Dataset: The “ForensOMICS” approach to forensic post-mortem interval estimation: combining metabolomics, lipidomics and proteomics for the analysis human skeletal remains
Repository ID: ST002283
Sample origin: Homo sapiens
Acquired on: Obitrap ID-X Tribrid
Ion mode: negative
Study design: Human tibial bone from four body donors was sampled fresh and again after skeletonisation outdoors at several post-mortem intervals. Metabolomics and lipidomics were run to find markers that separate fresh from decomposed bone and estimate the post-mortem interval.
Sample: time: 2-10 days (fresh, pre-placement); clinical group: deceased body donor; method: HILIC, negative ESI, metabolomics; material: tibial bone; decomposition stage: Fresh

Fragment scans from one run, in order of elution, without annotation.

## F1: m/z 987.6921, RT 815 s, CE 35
941.780 999
902.987 20
775.020 26
687.483 28
633.612 21
387.408 24
265.329 20
112.985 47

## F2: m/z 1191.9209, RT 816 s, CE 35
1073.240 236
1055.979 238
1055.863 999
1013.820 954
745.995 203
727.773 215
642.183 231
330.944 179
246.820 216
198.860 219
123.911 153
115.152 161

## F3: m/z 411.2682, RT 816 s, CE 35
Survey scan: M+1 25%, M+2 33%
169.022 374
117.035 330
107.921 412
94.895 480
91.106 345
78.918 999

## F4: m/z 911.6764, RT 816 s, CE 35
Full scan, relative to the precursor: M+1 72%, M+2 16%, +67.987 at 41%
725.439 838
622.415 846
567.262 990
474.124 999
450.500 910
450.463 798
441.875 953
266.072 896
104.920 502
95.940 455

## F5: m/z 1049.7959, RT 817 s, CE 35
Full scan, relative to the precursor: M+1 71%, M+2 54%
626.562 940
237.729 999
163.802 896
162.848 860
143.922 781
141.071 823
102.957 642
102.877 540

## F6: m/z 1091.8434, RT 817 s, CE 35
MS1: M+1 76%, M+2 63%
993.890 999
986.711 881
580.269 993
505.742 925
504.557 901
308.125 878
280.904 810
152.912 749
152.073 618
136.065 587
127.017 678
117.866 618
110.005 456
105.087 593

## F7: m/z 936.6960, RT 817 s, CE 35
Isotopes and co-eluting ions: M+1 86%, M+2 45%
891.621 999
505.160 120
485.509 125
344.037 111
257.905 118
142.815 87
134.964 84

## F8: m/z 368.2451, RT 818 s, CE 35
324.091 999
296.096 367
269.989 249
224.076 275
199.044 314
95.864 218
84.115 207
63.088 247
62.928 239

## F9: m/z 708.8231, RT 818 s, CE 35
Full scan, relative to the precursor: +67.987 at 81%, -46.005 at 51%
426.568 128
245.456 126
232.915 175
174.956 347
173.404 999
164.927 244
147.342 114
147.332 137
147.322 191
147.314 570
147.304 290
147.294 204
147.287 144
147.277 138
111.769 120
95.224 115
83.367 124
81.597 134

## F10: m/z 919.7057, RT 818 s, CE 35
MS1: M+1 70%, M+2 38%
874.703 426
742.607 999
741.605 201
628.522 25
610.510 28

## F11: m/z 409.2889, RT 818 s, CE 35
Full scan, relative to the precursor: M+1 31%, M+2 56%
314.491 126
258.700 124
188.576 122
173.404 999
147.329 190
147.320 287
147.310 572
147.301 234
147.292 220
104.797 132
80.828 123

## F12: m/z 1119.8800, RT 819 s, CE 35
1015.460 63
941.779 999
344.678 52
340.053 55
305.829 50
266.920 49
244.056 49
242.804 46
239.175 50
134.075 37
109.859 36

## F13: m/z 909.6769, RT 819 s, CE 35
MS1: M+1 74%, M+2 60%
882.816 928
853.797 999
564.919 879
475.204 776
331.164 722
255.195 828
232.099 812
149.909 651
105.098 491

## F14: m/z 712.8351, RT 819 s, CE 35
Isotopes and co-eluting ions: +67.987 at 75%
575.217 239
528.503 234
440.887 454
372.901 256
370.405 221
304.914 999
207.824 228
174.957 567
148.122 217

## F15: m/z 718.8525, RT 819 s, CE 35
672.364 412
608.490 209
461.675 195
378.920 302
310.930 260
242.945 394
210.876 187
174.956 999
133.954 190

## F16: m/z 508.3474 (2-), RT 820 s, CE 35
487.727 42
420.640 40
391.535 42
372.900 108
344.862 37
339.829 44
304.912 999
277.187 41
174.955 526
173.406 708
152.067 28
146.960 43
142.305 28
127.779 24
123.931 26
122.564 39
118.094 28
105.081 29

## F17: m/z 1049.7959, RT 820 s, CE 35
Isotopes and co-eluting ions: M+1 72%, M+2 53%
706.937 895
603.123 918
522.391 999
226.816 701
184.179 772
127.992 560
105.036 474

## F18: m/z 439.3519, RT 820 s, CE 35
234.911 394
174.955 282
166.923 999
146.960 183
141.958 179
104.008 191
67.901 159

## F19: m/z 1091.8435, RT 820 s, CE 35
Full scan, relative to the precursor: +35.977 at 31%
404.387 999
153.904 761
116.881 633
105.084 747

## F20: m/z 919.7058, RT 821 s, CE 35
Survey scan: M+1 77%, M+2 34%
874.702 448
742.606 999
741.604 208
628.523 27
610.510 35
609.504 22

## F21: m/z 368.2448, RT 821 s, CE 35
324.092 999
296.097 561
279.137 324
276.261 322
257.833 350
224.076 743
199.044 324
182.845 303

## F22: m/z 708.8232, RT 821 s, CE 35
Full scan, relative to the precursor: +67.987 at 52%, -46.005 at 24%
663.431 445
651.773 509
647.308 529
422.420 567
368.043 538
331.012 458
294.833 519
292.074 431
242.943 605
232.914 500
174.956 818
164.927 999
164.859 507
147.157 443
82.994 475

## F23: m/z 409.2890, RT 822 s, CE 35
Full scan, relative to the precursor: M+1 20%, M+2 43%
173.408 999
173.399 257
147.341 143
147.331 229
147.322 256
147.312 684
147.303 301
147.293 243
147.285 176
122.694 174
116.052 162
114.467 158
105.195 136
98.875 135
70.851 162
68.109 141
64.989 138
64.471 128

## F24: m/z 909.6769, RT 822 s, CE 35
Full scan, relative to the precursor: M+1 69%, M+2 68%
902.957 999
768.364 996
628.437 960
619.366 853
544.233 973
330.395 979
189.106 738
177.150 823
120.114 561
105.107 746

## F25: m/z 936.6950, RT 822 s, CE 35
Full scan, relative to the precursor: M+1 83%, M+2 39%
870.525 885
766.022 959
751.710 891
382.731 999
342.716 954
319.684 999
186.195 788
127.938 678
112.865 579

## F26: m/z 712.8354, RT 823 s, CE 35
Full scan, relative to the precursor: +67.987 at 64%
427.445 175
374.747 168
372.902 313
304.914 999
227.992 183
195.865 189
177.125 165
174.956 795
151.808 153
149.124 163
148.026 167

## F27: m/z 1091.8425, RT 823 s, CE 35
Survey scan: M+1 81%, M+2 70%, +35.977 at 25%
1051.263 999
366.728 821
232.194 768
196.072 673
105.130 603

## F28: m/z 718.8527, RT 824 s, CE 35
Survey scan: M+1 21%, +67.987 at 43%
672.362 321
568.368 240
378.918 423
310.932 411
294.886 205
242.943 424
174.956 999
166.084 209
148.901 214
101.956 209

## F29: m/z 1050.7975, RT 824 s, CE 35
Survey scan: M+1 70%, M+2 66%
712.642 999
463.753 945
409.282 879
386.101 880
328.134 801
286.240 738
255.776 859
228.799 933
223.862 825
178.001 963
131.144 725
124.129 578
123.020 639
101.089 533

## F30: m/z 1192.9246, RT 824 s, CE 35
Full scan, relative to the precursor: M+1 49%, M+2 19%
1150.690 179
1056.869 928
1055.867 190
1025.290 197
1014.822 999
998.785 443
919.867 190
443.728 157
345.957 175
260.752 161
219.052 144
177.035 156
176.180 135
116.016 105

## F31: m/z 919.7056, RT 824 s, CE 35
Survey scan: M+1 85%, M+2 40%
874.702 447
760.618 21
742.606 999
741.604 219

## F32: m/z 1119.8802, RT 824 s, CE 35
1055.864 84
941.780 999
687.484 82
685.288 54
313.187 50
311.974 49
266.040 45
239.065 41
176.057 39
168.867 40
138.123 43
131.892 31
130.837 37
111.043 37
109.990 30
107.952 33
105.025 28

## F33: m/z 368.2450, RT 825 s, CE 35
324.091 999
296.097 716
293.292 246
244.738 269
224.076 889
213.900 261
203.034 268
159.879 260

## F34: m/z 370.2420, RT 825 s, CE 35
265.094 373
248.032 337
112.985 999
68.995 812
68.092 364

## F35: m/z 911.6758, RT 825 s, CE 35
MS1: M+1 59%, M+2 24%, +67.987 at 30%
885.863 987
813.354 999
611.236 792
453.400 889
307.679 849
307.252 727
256.774 848
228.782 736
174.848 631
171.970 643
151.908 588
125.105 500

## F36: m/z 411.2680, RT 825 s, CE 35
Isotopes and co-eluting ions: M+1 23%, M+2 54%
316.142 413
295.960 448
277.030 405
177.937 396
78.918 999

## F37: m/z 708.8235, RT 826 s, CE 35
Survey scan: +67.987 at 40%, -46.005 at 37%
677.884 530
530.830 462
436.874 545
368.888 736
257.949 479
232.915 646
174.956 813
166.832 432
164.927 999
164.083 421
147.998 495

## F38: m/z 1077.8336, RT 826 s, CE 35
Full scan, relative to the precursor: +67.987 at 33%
1013.816 123
941.779 999
819.501 72
758.585 69
479.060 67
453.793 66
404.776 60
371.829 65
324.147 61
189.893 63
154.047 52
136.118 50
114.074 35

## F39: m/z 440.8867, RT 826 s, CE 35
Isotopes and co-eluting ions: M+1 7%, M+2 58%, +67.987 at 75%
437.743 54
380.066 61
304.912 839
278.956 58
174.955 999
146.960 329
126.850 57
93.073 50

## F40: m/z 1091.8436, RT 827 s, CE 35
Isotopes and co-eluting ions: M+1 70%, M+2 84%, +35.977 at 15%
946.548 999
879.406 906
857.747 858
686.898 790
404.248 939
227.856 694
194.889 769
110.136 466

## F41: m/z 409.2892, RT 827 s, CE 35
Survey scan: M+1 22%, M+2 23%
234.694 142
232.505 124
173.408 999
164.916 143
162.768 129
147.339 123
147.330 248
147.321 267
147.311 617
147.301 142
147.292 257
147.284 139
142.507 132
122.672 143
116.198 123
110.852 130
106.258 122
64.831 143

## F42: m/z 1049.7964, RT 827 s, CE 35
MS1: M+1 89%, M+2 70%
891.331 903
623.435 999
555.192 788
460.138 850
306.924 897
254.258 756
227.216 748
170.173 671
124.957 678
114.970 582

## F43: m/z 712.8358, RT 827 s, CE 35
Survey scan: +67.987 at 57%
640.065 171
579.384 203
553.508 194
451.437 190
374.748 170
372.902 286
366.418 162
338.337 179
308.982 194
304.914 999
174.956 696
128.090 174

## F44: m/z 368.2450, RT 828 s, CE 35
324.091 999
272.978 268
224.076 324
199.045 332
159.054 288
77.019 239
75.052 272
62.904 259

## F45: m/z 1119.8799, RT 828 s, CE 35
1092.111 84
942.782 999
941.780 93
824.391 73
603.342 68
352.747 60
206.001 50
182.995 53
118.161 39

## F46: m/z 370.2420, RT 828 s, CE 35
298.095 284
227.093 305
136.165 260
112.985 999
111.103 256
74.878 263
68.995 347

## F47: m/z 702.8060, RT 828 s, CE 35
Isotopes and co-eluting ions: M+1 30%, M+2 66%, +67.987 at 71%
556.515 367
320.019 354
304.915 999
294.884 736
174.956 769
164.927 616
95.974 319

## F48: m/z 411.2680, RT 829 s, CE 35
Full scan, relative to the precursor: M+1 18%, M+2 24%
367.030 437
310.893 372
264.860 387
250.856 389
243.161 387
159.961 409
153.182 382
138.914 383
95.924 446
81.967 433
78.918 999

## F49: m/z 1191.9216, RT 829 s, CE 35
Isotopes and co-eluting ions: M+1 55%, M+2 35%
1055.866 999
1013.820 733
997.789 193
995.160 177
723.679 148
401.211 138
340.762 139
339.197 155
327.204 153
282.028 162
225.220 131
202.150 153
190.224 164
151.831 108
121.096 96

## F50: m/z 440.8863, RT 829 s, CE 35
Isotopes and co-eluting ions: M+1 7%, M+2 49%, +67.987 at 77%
423.820 62
390.796 47
304.912 664
251.974 48
174.955 999
146.960 337

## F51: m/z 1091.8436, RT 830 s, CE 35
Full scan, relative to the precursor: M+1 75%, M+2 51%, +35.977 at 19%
708.062 999
397.841 768
280.973 674
261.117 771
252.724 686
177.109 642
172.995 700
116.052 545

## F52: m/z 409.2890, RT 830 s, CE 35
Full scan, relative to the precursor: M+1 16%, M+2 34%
379.290 999
318.125 787
314.693 948
306.973 936
111.948 798
99.108 748

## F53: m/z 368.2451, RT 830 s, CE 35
336.513 97
324.091 260
224.076 262
173.409 999
173.400 249
143.339 88
121.690 94
121.670 114
121.568 91
118.537 90
98.459 92
96.339 97
71.552 90
67.637 107

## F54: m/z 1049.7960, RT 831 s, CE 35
777.671 932
721.063 948
678.582 923
633.801 999
498.478 776
441.030 751
382.963 805
337.957 849
156.840 640
107.990 501
104.145 430
103.931 517

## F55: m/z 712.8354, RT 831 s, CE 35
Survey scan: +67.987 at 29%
527.890 229
440.890 268
421.875 203
372.903 231
304.915 999
237.223 189
225.005 266
220.868 202
174.956 917
109.854 205

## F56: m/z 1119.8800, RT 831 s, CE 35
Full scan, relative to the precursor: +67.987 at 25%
1056.865 94
942.783 999
941.782 127
642.341 63
492.264 55

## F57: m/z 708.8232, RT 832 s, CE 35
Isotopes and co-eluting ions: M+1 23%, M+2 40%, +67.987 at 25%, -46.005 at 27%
368.887 666
355.344 426
292.281 368
279.274 290
232.914 640
174.956 479
164.927 999
95.025 308

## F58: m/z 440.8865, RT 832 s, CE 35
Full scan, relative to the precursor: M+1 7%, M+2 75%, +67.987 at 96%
304.912 810
303.903 51
262.838 53
252.137 54
191.215 47
174.955 999
146.960 312
66.967 48

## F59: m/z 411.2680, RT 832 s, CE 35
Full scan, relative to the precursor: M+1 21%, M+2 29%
405.119 318
403.242 298
387.453 305
347.650 294
324.721 298
200.170 273
197.245 260
78.918 999
65.883 294

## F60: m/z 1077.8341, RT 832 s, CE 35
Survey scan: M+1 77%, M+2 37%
1013.821 170
960.188 81
941.780 999
887.629 98
590.282 82
272.767 86
144.052 63
139.883 61
115.071 54
106.895 46
104.925 48
